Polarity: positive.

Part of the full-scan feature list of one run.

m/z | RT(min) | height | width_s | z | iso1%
877.540 | 15.38 | 9.8e1 | 6 | - | -
756.538 | 15.38 | 9.5e1 | 10 | - | -
115.964 | 15.38 | 9.3e1 | 20 | - | -
739.414 | 15.38 | 8.7e1 | 5 | - | -
880.570 | 15.38 | 8.6e1 | 3 | - | -
631.445 | 15.39 | 1.4e2 | 6 | 1 | 47
830.507 | 15.39 | 1.4e2 | 10 | - | -
788.484 | 15.39 | 1.4e2 | 5 | - | -
747.470 | 15.39 | 1.2e2 | 3 | - | -
425.203 | 15.39 | 1.1e2 | 6 | - | -
850.554 | 15.39 | 8.8e1 | 10 | - | -
872.541 | 15.39 | 8.4e1 | 7 | - | -
834.468 | 15.39 | 8.1e1 | 6 | - | -
980.591 | 15.39 | 7.8e1 | 4 | - | -
616.422 | 15.39 | 6.8e1 | 8 | - | -
679.368 | 15.39 | 6.6e1 | 4 | - | -
843.455 | 15.40 | 1.4e2 | 9 | 1 | 67
836.536 | 15.40 | 1.2e2 | 4 | - | -
750.411 | 15.40 | 1.1e2 | 7 | - | -
149.022 | 15.40 | 7.3e1 | 22 | - | -
557.369 | 15.40 | 7.0e1 | 5 | - | -
426.203 | 15.40 | 6.8e1 | 6 | 2 | 43
748.438 | 15.41 | 5.7e1 | 3 | - | -
850.540 | 15.43 | 8.3e1 | 5 | 1 | 56
706.398 | 15.43 | 6.9e1 | 6 | - | -
543.394 | 15.44 | 2.0e2 | 8 | 1 | 48
643.451 | 15.44 | 8.4e1 | 4 | - | -
243.880 | 15.44 | 8.3e1 | 20 | - | -
321.199 | 15.44 | 6.0e1 | 4 | - | -
556.362 | 15.44 | 5.8e1 | 6 | - | -
767.479 | 15.45 | 1.1e2 | 8 | - | -
718.395 | 15.45 | 8.1e1 | 5 | - | -
409.192 | 15.45 | 5.9e1 | 5 | - | -
861.528 | 15.46 | 1.9e2 | 7 | - | -
818.469 | 15.46 | 1.5e2 | 3 | - | -
626.436 | 15.46 | 1.0e2 | 4 | - | -
751.380 | 15.46 | 1.0e2 | 7 | - | -
766.484 | 15.46 | 9.0e1 | 9 | - | -
671.280 | 15.46 | 6.9e1 | 5 | 1 | 53
758.557 | 15.46 | 6.2e1 | 6 | - | -
689.411 | 15.46 | 5.3e1 | 8 | - | -
746.446 | 15.47 | 2.3e2 | 6 | - | -
762.465 | 15.47 | 2.0e2 | 9 | - | -
717.380 | 15.47 | 1.7e2 | 5 | - | -
752.464 | 15.47 | 1.6e2 | 13 | - | -
740.486 | 15.47 | 1.2e2 | 10 | - | -
737.438 | 15.47 | 9.5e1 | 3 | - | -
613.448 | 15.47 | 9.2e1 | 4 | - | -
707.409 | 15.47 | 7.6e1 | 6 | - | -
706.405 | 15.47 | 7.5e1 | 6 | - | -
814.528 | 15.47 | 7.4e1 | 4 | - | -
483.247 | 15.47 | 6.3e1 | 6 | - | -
736.466 | 15.47 | 5.5e1 | 3 | - | -
807.522 | 15.48 | 2.0e2 | 6 | - | -
731.406 | 15.48 | 7.8e1 | 5 | - | -
848.502 | 15.48 | 7.4e1 | 3 | - | -
177.051 | 15.48 | 6.3e1 | 41 | - | -
587.456 | 15.48 | 6.3e1 | 4 | - | -
726.438 | 15.48 | 5.4e1 | 4 | - | -
711.351 | 15.48 | 1.2e2 | 7 | - | -
862.536 | 15.48 | 1.2e2 | 6 | - | -
781.493 | 15.48 | 1.2e2 | 6 | - | -
993.566 | 15.48 | 1.0e2 | 9 | - | -
772.485 | 15.48 | 9.9e1 | 7 | - | -
741.467 | 15.48 | 9.1e1 | 9 | - | -
663.388 | 15.48 | 7.7e1 | 3 | - | -
991.545 | 15.48 | 5.7e1 | 6 | - | -
819.458 | 15.49 | 1.8e2 | 7 | - | -
763.463 | 15.49 | 1.4e2 | 3 | - | -
501.345 | 15.49 | 1.0e2 | 4 | 1 | 43
732.461 | 15.49 | 7.6e1 | 3 | - | -
825.524 | 15.49 | 7.0e1 | 8 | - | -
701.409 | 15.50 | 5.7e1 | 5 | - | -
702.442 | 15.51 | 7.2e1 | 9 | - | -
845.487 | 15.51 | 6.2e1 | 4 | - | -
994.559 | 15.51 | 6.2e1 | 8 | - | -
859.439 | 15.51 | 5.4e1 | 8 | - | -
820.473 | 15.52 | 9.9e1 | 8 | - | -
737.424 | 15.52 | 8.7e1 | 5 | - | -
742.479 | 15.52 | 8.1e1 | 13 | - | -
686.280 | 15.52 | 7.5e1 | 4 | - | -
697.382 | 15.52 | 7.2e1 | 6 | - | -
770.538 | 15.53 | 1.5e2 | 9 | - | -
685.267 | 15.53 | 1.5e2 | 8 | 1 | 43
967.547 | 15.53 | 1.0e2 | 9 | 1 | 60
731.421 | 15.53 | 7.4e1 | 4 | - | -
712.439 | 15.53 | 6.8e1 | 8 | - | -
776.512 | 15.53 | 6.5e1 | 3 | - | -
733.486 | 15.53 | 6.1e1 | 5 | - | -
747.452 | 15.53 | 1.4e2 | 8 | - | -
623.267 | 15.53 | 1.2e2 | 21 | - | -
663.372 | 15.53 | 1.0e2 | 3 | 1 | 42
591.474 | 15.53 | 8.3e1 | 13 | - | -
701.400 | 15.54 | 7.1e1 | 8 | - | -
723.349 | 15.54 | 7.0e1 | 4 | - | -
962.582 | 15.54 | 6.9e1 | 9 | - | -
404.215 | 15.54 | 6.5e1 | 9 | - | -
343.220 | 15.54 | 6.2e1 | 6 | - | -
980.600 | 15.55 | 1.7e2 | 15 | 1 | 59
790.479 | 15.55 | 1.7e2 | 11 | - | -
667.395 | 15.55 | 8.6e1 | 5 | - | -
282.273 | 15.55 | 5.5e1 | 8 | - | -
317.204 | 15.56 | 2.0e2 | 6 | 1 | 25
571.458 | 15.56 | 1.6e2 | 14 | - | -
665.392 | 15.56 | 9.8e1 | 8 | - | -
663.380 | 15.56 | 9.5e1 | 7 | 1 | 45
752.479 | 15.56 | 8.8e1 | 6 | - | -
837.476 | 15.56 | 8.6e1 | 8 | - | -
631.396 | 15.56 | 8.3e1 | 8 | - | -
1001.526 | 15.56 | 8.1e1 | 4 | - | -
316.195 | 15.56 | 8.0e1 | 7 | - | -
707.420 | 15.56 | 7.9e1 | 9 | - | -
311.250 | 15.56 | 7.5e1 | 12 | - | -
381.233 | 15.56 | 7.4e1 | 5 | - | -
951.554 | 15.56 | 6.8e1 | 8 | 1 | 69
465.345 | 15.56 | 6.0e1 | 9 | - | -
291.188 | 15.56 | 5.9e1 | 6 | - | -
383.249 | 15.57 | 2.1e2 | 7 | 1 | 29
181.118 | 15.57 | 1.7e2 | 7 | - | -
649.401 | 15.57 | 1.6e2 | 9 | 1 | 54
797.524 | 15.57 | 1.4e2 | 11 | - | -
587.451 | 15.57 | 1.2e2 | 7 | - | -
603.442 | 15.57 | 9.5e1 | 18 | - | -
399.245 | 15.57 | 6.5e1 | 7 | - | -
505.382 | 15.57 | 5.6e1 | 5 | - | -
653.255 | 15.58 | 1.3e2 | 11 | 1 | 57
632.402 | 15.58 | 9.4e1 | 7 | - | -
650.418 | 15.58 | 8.9e1 | 3 | - | -
451.278 | 15.58 | 8.9e1 | 8 | 1 | 46
741.429 | 15.58 | 7.8e1 | 4 | - | -
760.452 | 15.58 | 5.6e1 | 4 | - | -
616.394 | 15.59 | 1.6e2 | 7 | - | -
435.278 | 15.59 | 1.2e2 | 9 | 1 | 45
335.250 | 15.59 | 1.1e2 | 11 | - | -
736.464 | 15.59 | 7.8e1 | 5 | - | -
572.460 | 15.59 | 7.7e1 | 8 | - | -
720.426 | 15.59 | 6.1e1 | 12 | - | -
831.481 | 15.59 | 2.1e2 | 6 | - | -
847.504 | 15.59 | 2.0e2 | 13 | 1 | 57
848.507 | 15.59 | 1.1e2 | 13 | - | -
818.491 | 15.59 | 1.1e2 | 5 | - | -
753.263 | 15.59 | 9.0e1 | 5 | - | -
963.581 | 15.59 | 7.4e1 | 11 | - | -
337.269 | 15.59 | 6.8e1 | 7 | - | -
651.413 | 15.59 | 6.7e1 | 15 | - | -
744.445 | 15.59 | 6.2e1 | 4 | - | -
627.437 | 15.59 | 5.8e1 | 5 | - | -
883.449 | 15.59 | 5.5e1 | 8 | - | -
517.369 | 15.59 | 5.4e1 | 8 | - | -
643.445 | 15.60 | 1.6e2 | 6 | 1 | 45
836.541 | 15.60 | 9.1e1 | 4 | - | -
756.533 | 15.60 | 8.8e1 | 6 | 1 | 69
635.414 | 15.60 | 6.8e1 | 3 | - | -
791.490 | 15.60 | 6.3e1 | 3 | - | -
724.329 | 15.61 | 1.0e2 | 3 | - | -
1120.690 | 15.61 | 6.1e1 | 2 | - | -
1125.656 | 15.61 | 5.6e1 | 3 | - | -
625.440 | 15.62 | 1.7e2 | 5 | 1 | 42
850.545 | 15.62 | 1.1e2 | 7 | - | -
784.452 | 15.62 | 7.5e1 | 10 | - | -
758.549 | 15.62 | 6.9e1 | 3 | - | -
391.270 | 15.62 | 6.0e1 | 10 | - | -
605.465 | 15.63 | 7.5e1 | 15 | - | -
529.378 | 15.63 | 5.9e1 | 20 | - | -
722.440 | 15.64 | 6.2e1 | 5 | - | -
1001.539 | 15.64 | 5.9e1 | 7 | 1 | 85
644.453 | 15.64 | 5.5e1 | 3 | - | -
808.535 | 15.64 | 1.2e2 | 6 | - | -
597.469 | 15.64 | 8.0e1 | 9 | - | -
667.418 | 15.64 | 6.5e1 | 4 | - | -
787.496 | 15.65 | 1.6e2 | 4 | - | -
714.457 | 15.65 | 8.6e1 | 4 | - | -
885.442 | 15.65 | 6.9e1 | 8 | - | -
665.408 | 15.66 | 1.9e2 | 5 | 1 | 53
764.469 | 15.66 | 1.7e2 | 6 | - | -
729.361 | 15.66 | 1.3e2 | 4 | - | -
587.452 | 15.66 | 1.3e2 | 7 | 1 | 44
777.433 | 15.66 | 1.2e2 | 6 | - | -
672.421 | 15.66 | 1.1e2 | 7 | - | -
793.419 | 15.66 | 9.3e1 | 4 | - | -
769.387 | 15.66 | 8.7e1 | 4 | - | -
767.439 | 15.66 | 7.4e1 | 4 | - | -
657.278 | 15.66 | 7.3e1 | 11 | - | -
545.389 | 15.66 | 6.0e1 | 8 | - | -
282.273 | 15.66 | 5.7e1 | 38 | - | -
868.566 | 15.66 | 5.7e1 | 5 | - | -
866.542 | 15.66 | 5.6e1 | 5 | - | -
758.434 | 15.66 | 5.4e1 | 5 | - | -
733.403 | 15.67 | 1.3e2 | 9 | - | -
690.401 | 15.67 | 1.3e2 | 6 | - | -
623.366 | 15.67 | 1.1e2 | 4 | - | -
765.457 | 15.67 | 1.0e2 | 8 | - | -
887.404 | 15.67 | 9.6e1 | 8 | - | -
889.406 | 15.67 | 9.2e1 | 4 | - | -
712.454 | 15.67 | 8.3e1 | 3 | - | -
701.269 | 15.67 | 7.8e1 | 8 | - | -
784.565 | 15.67 | 7.3e1 | 4 | - | -
717.259 | 15.67 | 6.3e1 | 6 | - | -
731.424 | 15.68 | 2.1e2 | 7 | 1 | 44
843.541 | 15.68 | 1.4e2 | 4 | - | -
